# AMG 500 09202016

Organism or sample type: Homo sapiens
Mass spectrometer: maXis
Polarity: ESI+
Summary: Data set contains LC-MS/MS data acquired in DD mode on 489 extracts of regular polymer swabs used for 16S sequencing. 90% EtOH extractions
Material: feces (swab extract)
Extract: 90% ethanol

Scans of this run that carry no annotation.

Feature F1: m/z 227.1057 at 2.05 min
(117.069,9),(121.100,7),(124.993,11),(136.948,8),(139.047,9),(145.096,7),(148.051,5),(161.059,16),(163.028,7),(179.104,7),(179.959,7),(181.033,6),(181.093,6),(181.124,7),(181.952,8),(184.970,8),(190.088,8),(192.106,11),(207.051,9),(209.071,11),(227.108,100)

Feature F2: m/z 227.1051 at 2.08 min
(104.062,5),(117.981,9),(121.106,6),(137.087,5),(138.027,4),(139.041,4),(148.037,3),(150.089,8),(161.059,5),(161.098,3),(163.937,4),(174.983,5),(181.952,15),(183.075,6),(191.110,5),(192.112,6),(202.087,6),(204.965,8),(205.095,7),(207.062,5),(209.133,8),(227.103,100)

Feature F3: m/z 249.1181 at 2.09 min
(106.993,8),(107.048,9),(113.963,19),(120.085,23),(123.044,6),(131.974,6),(137.060,6),(145.014,11),(161.098,6),(163.000,8),(165.002,13),(166.978,6),(179.023,6),(180.032,6),(182.003,13),(183.933,7),(201.040,7),(206.908,9),(207.053,11),(220.033,11),(240.137,8),(249.117,100)

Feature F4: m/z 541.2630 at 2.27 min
(481.261,6),(482.265,1),(497.229,2),(539.267,58),(541.262,100)

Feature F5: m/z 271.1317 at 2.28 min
(126.044,2),(137.010,2),(139.059,1),(145.018,3),(148.059,3),(161.066,10),(163.028,8),(181.038,4),(183.083,3),(187.029,2),(189.041,4),(196.088,2),(205.091,2),(207.056,13),(223.053,2),(225.068,4),(233.071,7),(249.122,4),(251.082,12),(252.083,2),(252.112,2),(271.131,100)

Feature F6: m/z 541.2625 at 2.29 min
(481.261,16),(482.265,3),(539.268,88),(541.262,100)

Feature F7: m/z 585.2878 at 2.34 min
(525.285,4),(526.296,2),(583.294,69),(585.288,100)

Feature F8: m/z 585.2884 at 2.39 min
(525.288,17),(526.291,5),(583.293,100),(585.289,78)

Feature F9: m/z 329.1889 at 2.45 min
(86.096,5),(89.059,100),(90.063,8),(91.075,5),(102.070,7),(122.063,7),(133.085,40),(134.090,10),(144.079,40),(166.090,28),(173.079,5),(175.095,5),(177.113,49),(178.117,4),(181.102,4),(188.102,11),(213.159,5),(221.135,17),(283.173,11),(327.099,6),(327.170,4),(329.187,19)

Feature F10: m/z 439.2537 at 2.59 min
(87.047,5),(89.059,100),(90.064,6),(102.067,9),(124.082,11),(131.065,5),(133.086,80),(142.092,6),(144.078,13),(155.098,6),(166.090,25),(175.097,4),(177.114,38),(186.051,4),(188.106,8),(199.125,5),(210.119,4),(221.139,7),(283.171,5),(316.144,4),(422.140,4),(437.232,23)

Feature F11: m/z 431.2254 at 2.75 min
(80.054,5),(86.098,9),(89.057,13),(111.075,5),(122.093,4),(131.085,5),(132.083,4),(133.083,11),(149.048,4),(172.065,6),(177.116,5),(197.126,4),(204.099,4),(217.094,5),(269.192,4),(316.160,4),(332.139,4),(415.248,4),(428.718,4),(429.122,4),(429.217,11),(431.226,100)

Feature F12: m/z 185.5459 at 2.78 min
(106.066,4),(107.072,23),(108.079,5),(136.075,35),(137.015,7),(137.076,4),(138.024,5),(166.019,100),(167.022,9),(168.014,3)

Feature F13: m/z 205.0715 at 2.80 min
(87.045,6),(93.072,5),(103.056,9),(106.063,10),(107.073,43),(108.079,13),(121.063,5),(122.060,23),(130.064,3),(136.075,100),(146.062,5),(148.117,6),(152.035,8),(167.971,4),(172.142,7),(176.985,4),(178.122,5),(185.094,4),(191.052,3),(196.132,4),(205.068,79)

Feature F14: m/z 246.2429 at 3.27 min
(83.061,6),(106.084,4),(183.106,6),(184.210,12),(246.240,100)

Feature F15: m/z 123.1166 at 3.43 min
(81.070,100),(123.115,38)

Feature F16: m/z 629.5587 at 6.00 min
(89.077,1),(95.106,1),(109.124,1),(171.175,2),(199.210,1),(200.218,1),(283.326,2),(284.325,1),(387.400,1),(457.377,1),(458.379,1),(485.411,1),(627.541,5),(629.559,100)

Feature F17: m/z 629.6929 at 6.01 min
(109.144,1),(135.178,1),(171.215,1),(199.254,2),(348.407,1),(457.475,2),(485.515,1),(614.737,1),(627.676,3),(629.693,100)

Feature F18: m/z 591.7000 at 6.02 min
(81.105,8),(87.082,6),(89.097,31),(93.110,6),(95.125,6),(107.130,5),(121.152,6),(124.060,15),(133.143,28),(177.189,8),(221.233,4),(348.406,31),(349.408,6),(350.410,4),(352.403,16),(366.425,100),(367.426,17),(368.424,8),(572.714,10),(573.719,7),(588.670,38),(589.673,17)

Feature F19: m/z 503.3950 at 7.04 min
(171.138,85),(172.141,9),(199.170,9),(227.202,100),(228.206,15),(311.295,5)

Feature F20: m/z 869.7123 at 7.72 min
(98.984,100),(116.994,9),(199.169,2),(227.202,57),(228.204,10),(255.232,52),(256.237,11),(267.172,15),(283.263,3),(435.361,19),(436.364,6)

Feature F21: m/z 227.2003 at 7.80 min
(86.101,10),(149.094,7),(227.199,100)

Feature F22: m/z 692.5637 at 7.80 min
(95.085,3),(113.059,3),(135.116,3),(143.107,26),(171.137,11),(199.170,12),(227.202,100),(228.202,17),(229.212,3),(255.234,6),(256.230,3),(283.266,15),(296.269,2),(309.293,3),(311.294,15),(312.294,4),(367.358,9),(549.497,4),(552.537,8),(553.540,5),(689.457,2),(692.566,77)

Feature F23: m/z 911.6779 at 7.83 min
(95.086,3),(117.088,2),(171.138,8),(199.170,20),(200.173,3),(227.201,95),(228.206,10),(255.233,100),(256.236,15),(259.167,3),(269.246,3),(283.263,27),(284.267,4),(311.292,10),(312.299,3),(387.307,3),(851.648,2),(907.622,2),(911.683,3)

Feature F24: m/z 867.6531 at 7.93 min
(98.983,38),(116.993,5),(117.091,2),(171.135,3),(197.120,3),(199.134,4),(199.170,25),(200.177,5),(227.201,89),(228.206,13),(229.210,2),(255.232,100),(256.235,20),(267.171,4),(283.264,31),(284.267,5),(311.297,4),(435.361,9)

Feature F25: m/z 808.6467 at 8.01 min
(117.089,2),(171.138,70),(172.140,8),(199.170,6),(227.201,61),(228.205,7),(255.232,60),(256.237,10),(283.263,5),(284.263,2),(311.294,75),(312.298,15),(808.651,100)

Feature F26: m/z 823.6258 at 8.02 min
(199.170,8),(227.201,98),(228.205,15),(255.233,100),(256.236,17),(283.265,7),(311.294,3)

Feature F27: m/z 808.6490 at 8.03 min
(171.137,27),(172.141,3),(199.169,6),(200.177,1),(227.201,52),(228.160,1),(228.204,7),(229.207,2),(233.180,2),(255.232,56),(256.238,10),(283.266,4),(311.294,23),(312.299,4),(334.163,1),(808.650,100)

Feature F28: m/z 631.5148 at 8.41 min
(199.170,4),(227.201,96),(228.205,13),(255.232,100),(256.235,15),(283.264,3)

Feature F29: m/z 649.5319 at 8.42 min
(199.170,4),(227.201,95),(228.203,13),(255.232,100),(256.236,17),(264.270,8),(283.265,7),(425.282,3),(453.320,4)

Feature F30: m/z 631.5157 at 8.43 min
(199.170,7),(227.201,100),(228.204,14),(255.233,100),(256.236,15),(283.265,6)

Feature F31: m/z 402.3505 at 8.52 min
(85.098,2),(108.057,5),(109.061,3),(119.047,2),(121.066,6),(124.051,2),(136.052,17),(137.060,57),(138.066,20),(149.059,3),(149.095,3),(150.067,5),(157.100,3),(161.093,2),(163.079,5),(177.091,27),(178.100,4),(191.110,5),(192.062,2),(192.111,2),(400.372,5),(402.351,100)

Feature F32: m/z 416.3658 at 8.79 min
(115.054,2),(122.073,5),(123.081,10),(135.080,3),(137.061,2),(149.096,3),(150.067,13),(151.075,100),(152.080,11),(163.108,2),(164.083,3),(165.096,2),(176.081,3),(177.091,6),(191.106,22),(205.121,6),(414.380,2),(416.367,100)

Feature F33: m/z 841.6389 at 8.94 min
(227.204,1),(255.232,5),(256.236,2),(283.263,5),(284.266,3),(311.294,3),(312.300,1),(837.681,3),(838.684,1),(841.640,100)

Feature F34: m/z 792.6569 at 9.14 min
(104.125,3),(117.090,3),(129.090,3),(227.202,88),(228.205,16),(229.212,4),(255.231,56),(256.236,8),(283.265,57),(284.268,17),(311.233,4),(311.296,100),(312.299,33),(313.304,5),(381.258,3),(513.349,3),(597.438,3),(665.282,3),(695.377,3),(788.703,3),(789.705,3),(792.657,71)

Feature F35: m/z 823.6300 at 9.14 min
(83.084,1),(87.042,1),(199.154,1),(227.201,10),(228.201,2),(228.230,1),(255.233,4),(256.242,1),(283.264,5),(284.271,2),(309.280,3),(310.276,1),(311.298,12),(312.299,3),(751.574,1),(820.469,1),(820.566,1),(820.688,35),(821.615,1),(821.691,15),(821.999,1),(823.629,100)

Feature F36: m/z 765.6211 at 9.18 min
(238.170,1),(311.294,1),(312.303,1),(313.300,1),(509.385,1),(609.437,1),(625.425,1),(763.535,1),(763.566,1),(765.621,100)

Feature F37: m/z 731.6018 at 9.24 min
(97.064,2),(133.084,2),(227.200,94),(228.205,12),(255.231,98),(256.236,23),(283.225,2),(283.264,100),(284.267,14),(311.295,82),(312.298,20),(313.300,5),(493.378,2)

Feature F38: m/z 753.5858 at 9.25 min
(255.230,1),(309.282,1),(749.658,1),(753.586,100)

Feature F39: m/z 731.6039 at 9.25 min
(85.100,2),(227.201,100),(228.201,8),(255.232,97),(256.236,12),(283.264,98),(284.267,8),(311.295,96),(312.300,11),(313.303,3)

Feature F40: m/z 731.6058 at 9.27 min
(227.201,100),(228.201,10),(255.233,52),(256.238,13),(283.265,53),(284.268,13),(311.296,82),(312.300,16)

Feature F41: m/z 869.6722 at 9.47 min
(99.079,1),(121.101,1),(137.135,1),(256.244,1),(283.262,6),(284.269,1),(309.278,1),(531.153,1),(613.429,1),(641.456,1),(670.089,1),(768.659,1),(865.714,2),(865.783,1),(866.721,2),(867.723,1),(869.673,100)

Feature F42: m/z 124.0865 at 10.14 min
(83.060,16),(124.087,100)

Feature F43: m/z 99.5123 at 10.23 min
(74.936,13),(87.008,11),(88.005,37),(92.947,20),(97.010,100),(98.008,18)

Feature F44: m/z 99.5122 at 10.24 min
(83.995,2),(87.005,7),(88.004,15),(88.090,2),(94.992,2),(96.010,6),(97.010,100),(98.008,8)

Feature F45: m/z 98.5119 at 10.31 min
(86.008,27),(87.004,100),(88.002,11),(96.009,77),(97.011,28)

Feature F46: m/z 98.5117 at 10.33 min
(87.004,43),(88.005,15),(88.953,11),(95.018,16),(95.031,13),(96.008,100),(97.008,36)

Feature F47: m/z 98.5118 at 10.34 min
(86.004,15),(87.004,79),(87.043,8),(89.005,10),(90.948,8),(94.986,15),(95.014,14),(96.008,100)

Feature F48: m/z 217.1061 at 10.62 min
(84.962,12),(107.950,6),(113.964,5),(114.976,8),(115.962,15),(117.973,9),(135.944,9),(149.013,11),(165.981,9),(174.957,6),(192.947,7),(192.984,8),(194.966,6),(217.103,100)

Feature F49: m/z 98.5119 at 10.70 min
(86.004,71),(90.950,100),(96.009,57)

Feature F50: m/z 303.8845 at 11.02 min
(172.874,17),(180.885,32),(189.884,19),(197.893,43),(198.903,27),(208.882,18),(217.857,25),(226.892,100),(227.899,31),(241.882,31),(245.892,27),(253.881,34),(254.887,30),(257.006,17),(263.911,32),(276.893,30),(280.867,39),(281.878,80),(281.921,22),(293.858,19),(298.851,19),(298.877,32)

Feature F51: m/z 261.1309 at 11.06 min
(75.886,25),(84.079,15),(84.961,8),(185.985,11),(188.148,15),(192.003,11),(193.974,11),(199.930,15),(203.974,14),(235.998,15),(238.011,14),(255.919,17),(259.117,24),(261.133,100)

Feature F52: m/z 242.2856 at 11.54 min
(85.101,11),(124.084,13),(125.935,4),(188.149,11),(233.915,8),(242.286,100)

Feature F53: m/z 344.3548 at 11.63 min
(81.073,14),(83.087,17),(86.095,15),(91.052,14),(112.077,11),(123.041,12),(158.105,8),(161.044,6),(180.149,5),(207.209,14),(283.854,14),(299.150,16),(344.356,100)

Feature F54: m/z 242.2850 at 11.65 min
(130.075,12),(242.286,100)

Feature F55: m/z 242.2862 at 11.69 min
(109.104,10),(139.107,11),(161.081,11),(192.983,9),(203.908,9),(242.287,100)

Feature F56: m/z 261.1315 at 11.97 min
(95.084,10),(109.098,9),(242.885,15),(242.956,6),(261.132,100)

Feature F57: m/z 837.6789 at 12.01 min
(87.042,3),(115.074,2),(117.090,4),(119.075,1),(121.100,1),(126.054,1),(155.067,1),(157.124,2),(167.065,1),(176.138,1),(220.044,1),(311.293,12),(312.297,5),(392.219,1),(399.392,1),(553.401,2),(618.663,1),(636.979,1),(833.730,4),(835.576,9),(836.027,1),(837.679,100)

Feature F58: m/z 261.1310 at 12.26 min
(118.095,10),(189.159,9),(197.127,6),(242.136,7),(261.132,100)

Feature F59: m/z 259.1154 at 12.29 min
(141.091,14),(161.907,7),(219.866,8),(257.252,9),(259.116,100)
